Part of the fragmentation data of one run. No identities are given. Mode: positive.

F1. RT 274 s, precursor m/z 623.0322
# 50-100%
623.0316 540.0036
# 15-50%
477.9853 558.0139 393.9644 455.9825 475.9894
# 4-15%
415.9668 413.9713 331.9458 541.0069 289.9310 351.9510 457.9803 559.0181 291.9276 329.9482

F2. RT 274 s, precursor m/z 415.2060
# 50-100%
119.0594
# 15-50%
135.0559
# 4-15%
120.0623 107.0579 91.0236 133.0405
# 0-4%
136.0577

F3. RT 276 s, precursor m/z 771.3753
# 50-100%
397.1746
# 15-50%
398.1779 415.1852
# 4-15%
399.1745 416.1886
# 0-4%
590.2725

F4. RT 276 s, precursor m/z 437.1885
# 50-100%
397.1744
# 15-50%
398.1779 415.1846
# 4-15%
437.1891 416.1890 399.1732
# 0-4%
375.1920 421.1851

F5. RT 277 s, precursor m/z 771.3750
# 50-100%
397.1744
# 15-50%
398.1777 415.1850
# 4-15%
399.1753 416.1878
# 0-4%
590.2743

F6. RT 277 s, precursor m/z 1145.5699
# 50-100%
397.1743
# 15-50%
398.1777 415.1852
# 4-15%
771.3747 399.1750 416.1884
# 0-4%
772.3775

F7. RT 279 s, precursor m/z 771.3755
# 50-100%
397.1744
# 15-50%
415.1856 398.1776
# 4-15%
768.5236 399.1745 416.1919
# 0-4%
767.5219 86.0670 399.2480

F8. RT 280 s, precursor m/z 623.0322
# 50-100%
623.0317 540.0042
# 15-50%
477.9862 558.0157 393.9644 475.9904 455.9832
# 4-15%
415.9673 413.9712 331.9446 541.0059 351.9518 457.9803 289.9319 353.9482 478.9836

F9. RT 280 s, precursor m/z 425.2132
# 50-100%
266.1159
# 15-50%
267.1180 185.0520 213.0491
# 4-15%
280.1327 248.1037 167.0397 195.0368 294.1113
# 0-4%
281.1351 186.0545 130.9773 148.9897 214.0517

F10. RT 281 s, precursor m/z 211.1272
# 50-100%
98.0312 211.1282 154.0516 70.0322
# 15-50%
138.1057 183.1304 86.0670
# 4-15%
166.1026 114.0650 127.0616 155.1347 112.0008 110.0322 72.0142 92.9926 125.0445 167.0394 179.0863 209.1160 209.1367 148.9873 197.1106 122.9987 140.1182 155.0575

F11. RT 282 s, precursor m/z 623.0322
# 50-100%
623.0313 540.0045
# 15-50%
477.9857 558.0154 393.9637 475.9909 455.9830
# 4-15%
415.9667 413.9715 331.9445 541.0048 351.9522 457.9817 289.9312 353.9471 291.9279 478.9866 269.9241 352.9360 290.9162

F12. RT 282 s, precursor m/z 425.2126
# 50-100%
280.1321 148.9887 266.1159 130.9764
# 15-50%
167.0024 185.0519 248.1083 281.1373
# 4-15%
213.0504 267.1187 100.9624 393.9632 223.0351 167.0403 274.9166 214.0555 423.2658 112.9622 98.9465 134.9698 237.0940 131.9800 415.9640 211.1274 222.9951 294.1090 311.9272 389.1510

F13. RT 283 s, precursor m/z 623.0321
# 50-100%
623.0320 540.0041
# 15-50%
477.9857 558.0153 475.9898 393.9641 455.9830
# 4-15%
415.9674 413.9705 331.9439 541.0060 289.9305 351.9518 457.9794 395.9600 559.0206 373.9569

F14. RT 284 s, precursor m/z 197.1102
# 50-100%
105.0059 119.0236 154.0509
# 15-50%
91.0244 169.1132 70.0320 124.0868 98.0319 197.1106 72.0485 77.0071
# 4-15%
153.0437 141.1164 100.0460 95.0198 180.0808 155.0528 137.0484 99.0313 126.0542 195.0951 120.0264
# 0-4%
130.9758 65.0048 106.0095 168.9618 92.0286

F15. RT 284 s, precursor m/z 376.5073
# 50-100%
358.1891
# 15-50%
130.9763 359.1905 211.0621 343.1628 148.9882
# 4-15%
319.1254 223.0367 154.9948 302.1250 167.0026 360.1818 112.9630
# 0-4%
344.1674 197.0770 338.1985

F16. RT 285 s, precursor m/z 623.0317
# 50-100%
623.0312 540.0041
# 15-50%
477.9850 558.0150 393.9645 475.9907 455.9830
# 4-15%
415.9669 413.9708 331.9441 541.0068 351.9512 289.9308 457.9788 353.9452 269.9242 290.9161 291.9271 329.9496

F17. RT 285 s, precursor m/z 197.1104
# 50-100%
105.0059 154.0514 119.0236
# 15-50%
124.0854 91.0250 98.0314 169.1122 70.0327 197.1097
# 4-15%
153.0419 77.0068 112.0006 95.0190 141.1142 72.0463 126.0519 92.9901 156.0597 106.0050
# 0-4%
65.0047 125.0462 81.0056 135.0661 136.0308 167.0006 180.0821

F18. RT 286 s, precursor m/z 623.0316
# 50-100%
623.0309 540.0038
# 15-50%
477.9861 558.0147 475.9896 393.9648 455.9839 413.9718
# 4-15%
415.9676 331.9441 541.0065 351.9514 289.9319 457.9796 353.9476 373.9582 290.9174 269.9245

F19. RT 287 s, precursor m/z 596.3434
# 50-100%
249.1093 269.1157
# 15-50%
310.1809 338.1774 241.1180
# 4-15%
250.1130 221.1136 270.1199 339.1782 311.1848 153.0421 339.2809 366.1771 70.0323 367.1765
# 0-4%
242.1203 362.2003 86.0673 156.0590 213.1224 211.1292 129.0782 568.3451 209.1128 509.2151 251.1156

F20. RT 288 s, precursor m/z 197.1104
# 50-100%
154.0511 98.0318
# 15-50%
197.1096 124.0870 70.0322 72.0485 169.1122 153.0439 141.1160
# 4-15%
105.0040 100.0494 119.0228 92.9911 91.0242 155.0590 149.0834

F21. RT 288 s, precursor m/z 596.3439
# 50-100%
249.1097 269.1167 310.1814
# 15-50%
338.1768 241.1199 250.1131 270.1193
# 4-15%
221.1115 339.2804 311.1835 153.0436 339.1778 366.1716 211.1248 568.3442 213.1204 222.1150
# 0-4%
251.1153 242.1212 181.1154 340.1882 367.1735 129.0765 70.0301 362.1969 263.1216 214.1209 368.1824

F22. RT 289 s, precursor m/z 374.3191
# 50-100%
255.2179
# 15-50%
256.2224
# 4-15%
358.1900 343.1651
# 0-4%
374.3167 359.1932 148.9892 130.9767

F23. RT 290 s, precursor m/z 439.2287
# 50-100%
280.1316
# 15-50%
185.0516 281.1356 213.0498 437.1884
# 4-15%
167.0405 397.1765 262.1211 195.0375 212.0654 308.1282
# 0-4%
183.1304 171.0415 214.0557 282.1401 186.0539 86.0662 387.1460

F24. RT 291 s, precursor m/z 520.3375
# 50-100%
184.0539
# 15-50%
104.0792
# 4-15%
520.3363 185.0572 124.9740 86.0657
# 0-4%
502.3199 337.2626

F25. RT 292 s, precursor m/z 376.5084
# 50-100%
255.2181
# 15-50%
256.2210
# 4-15%
358.1877 374.3178
# 0-4%
223.0322 130.9775

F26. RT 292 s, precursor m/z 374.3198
# 50-100%
255.2178
# 15-50%
256.2210
# 4-15%
358.1871 343.1631 130.9768
# 0-4%
359.1925 344.1664 211.0625

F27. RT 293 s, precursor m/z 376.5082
# 50-100%
255.2180
# 15-50%
256.2224 358.1901
# 4-15%
154.9884 374.3204 130.9769 211.0614 148.9891
# 0-4%
359.1919 223.0325 212.0623 343.1621 167.0010 257.2237

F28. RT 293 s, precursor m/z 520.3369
# 50-100%
184.0540
# 15-50%
104.0794 520.3365
# 4-15%
339.2791 124.9751 502.3253
# 0-4%
185.0569 86.0666 517.3829 517.3049 503.3273

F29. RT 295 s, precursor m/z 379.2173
# 50-100%
154.9884
# 15-50%
98.9555 95.0559
# 4-15%
81.0386 130.9781 123.0920 155.9953 167.0000 205.0193 359.1946 171.0446 377.1929 148.9911 223.0310 285.0906 197.1133 377.2528

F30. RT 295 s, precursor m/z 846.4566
# 50-100%
846.4556
# 4-15%
844.4588
# 0-4%
437.1972 704.3455 231.1546 505.2271 70.0324 211.1306 341.1765 334.2036 550.2789 129.0778 115.0603 843.4119 269.1092 189.0665 656.3532 842.5143 435.1701 263.1161 487.2173 705.3500 510.7976 364.1993 183.1291 417.3028

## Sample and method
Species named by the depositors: Skin microbe isolates
Mass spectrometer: impact HD
Preparation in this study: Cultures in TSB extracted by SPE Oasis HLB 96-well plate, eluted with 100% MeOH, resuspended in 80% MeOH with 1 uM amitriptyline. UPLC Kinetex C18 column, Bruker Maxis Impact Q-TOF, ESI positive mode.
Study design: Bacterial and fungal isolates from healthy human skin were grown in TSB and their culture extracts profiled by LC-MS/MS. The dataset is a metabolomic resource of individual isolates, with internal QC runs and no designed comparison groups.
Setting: human skin isolate
Extract: SPE HLB, 100% MeOH elution
Material: culture extract of skin isolate
Medium: TSB
Study: Human Skin Microbiome Isolates
